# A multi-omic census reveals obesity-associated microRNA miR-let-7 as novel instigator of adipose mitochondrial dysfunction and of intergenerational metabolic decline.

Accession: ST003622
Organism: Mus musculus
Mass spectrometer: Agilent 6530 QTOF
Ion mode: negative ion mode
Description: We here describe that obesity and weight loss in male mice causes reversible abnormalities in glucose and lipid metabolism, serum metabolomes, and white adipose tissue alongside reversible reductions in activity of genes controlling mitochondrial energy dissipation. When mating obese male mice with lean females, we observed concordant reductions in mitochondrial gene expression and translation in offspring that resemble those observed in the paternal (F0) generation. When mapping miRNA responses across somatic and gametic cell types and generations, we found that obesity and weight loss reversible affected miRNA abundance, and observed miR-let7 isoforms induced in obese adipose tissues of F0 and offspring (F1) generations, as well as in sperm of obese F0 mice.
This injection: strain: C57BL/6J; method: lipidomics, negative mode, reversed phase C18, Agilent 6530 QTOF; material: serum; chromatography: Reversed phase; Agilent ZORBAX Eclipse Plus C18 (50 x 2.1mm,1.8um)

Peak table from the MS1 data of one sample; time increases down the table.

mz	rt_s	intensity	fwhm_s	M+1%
988.773	495	2.6e3	7	74
499.168	495	1.3e3	19	-
307.027	495	1.1e3	17	-
217.121	495	2.5e3	10	-
529.646	495	1.6e3	7	-
202.028	495	1.3e3	9	-
806.993	495	1.1e3	52	-
381.224	495	1.0e3	10	-
367.355	496	1.1e3	45	-
353.201	496	2.1e3	78	-
365.029	496	1.5e3	6	-
155.026	496	1.3e3	4	-
720.648	497	1.5e3	9	-
240.978	497	1.4e3	18	-
234.976	497	1.3e3	42	-
489.281	497	1.7e3	88	-
423.138	497	1.2e3	7	-
155.000	498	2.3e3	28	-
485.007	498	1.6e3	39	-
253.030	498	1.5e3	15	-
366.996	498	1.5e3	8	-
340.124	498	1.3e3	47	-
301.008	498	1.2e3	27	-
530.999	499	1.7e3	22	-
511.348	499	1.5e3	43	-
233.032	499	1.3e3	5	-
321.000	499	2.1e3	12	-
423.130	499	1.1e3	5	-
1038.786	499	1.1e3	8	-
159.076	500	1.7e3	19	-
220.997	500	1.6e3	6	-
430.158	500	1.3e3	7	-
634.036	500	1.3e3	37	-
146.968	500	1.3e3	16	-
150.998	500	1.2e3	14	-
482.152	500	1.1e3	7	-
744.989	500	1.0e3	10	-
415.304	501	1.3e3	16	-
447.030	501	1.3e3	5	-
477.465	501	1.2e3	8	-
526.988	501	1.4e3	47	-
511.352	501	1.3e3	3	-
669.009	502	1.3e3	3	-
366.999	502	1.1e3	6	-
417.032	502	1.2e3	3	-
401.130	502	1.1e3	7	-
238.996	503	1.1e3	7	-
772.660	503	1.1e3	10	79
113.070	503	2.5e3	20	-
209.006	503	2.2e3	6	-
269.088	503	1.6e3	28	-
297.081	503	1.3e3	16	-
240.095	503	1.1e3	11	-
309.173	504	2.0e3	29	-
225.015	504	1.5e3	5	-
824.660	504	1.3e3	9	56
672.601	504	1.2e3	8	69
682.637	504	1.2e3	17	-
440.999	504	1.4e3	37	-
746.640	505	1.3e3	10	55
409.309	505	1.2e3	2	-
739.670	505	1.1e3	4	-
697.649	505	2.1e3	8	-
101.003	505	2.0e3	7	-
447.033	505	1.3e3	6	-
678.639	506	1.2e3	9	66
364.973	506	1.1e3	20	-
716.631	506	1.2e3	11	-
284.988	506	1.1e3	3	-
253.034	507	1.5e3	4	-
375.178	507	1.2e3	6	-
794.647	507	1.4e3	11	-
297.086	508	1.2e3	5	-
680.646	508	2.1e3	14	51
448.999	508	1.8e3	86	-
485.002	508	1.3e3	5	-
587.002	509	1.4e3	61	-
155.026	509	1.3e3	11	-
740.674	509	2.9e3	11	45
233.028	509	1.5e3	8	-
365.030	509	1.2e3	4	-
353.205	510	1.5e3	4	-
867.005	510	1.2e3	58	-
770.675	510	1.1e3	11	-
219.003	510	1.5e3	8	-
766.687	510	1.4e3	15	-
417.035	511	1.5e3	10	-
202.030	511	1.3e3	19	-
366.996	511	1.1e3	8	-
520.964	511	1.1e3	21	-
220.997	511	1.7e3	18	-
101.016	511	1.3e3	3	-
240.097	511	1.1e3	3	-
100.998	512	1.9e3	5	-
151.000	512	1.3e3	3	-
288.018	512	1.5e3	7	-
195.080	513	1.1e3	10	-
365.028	514	1.6e3	9	-
297.082	514	1.4e3	25	-
409.310	514	1.4e3	9	-
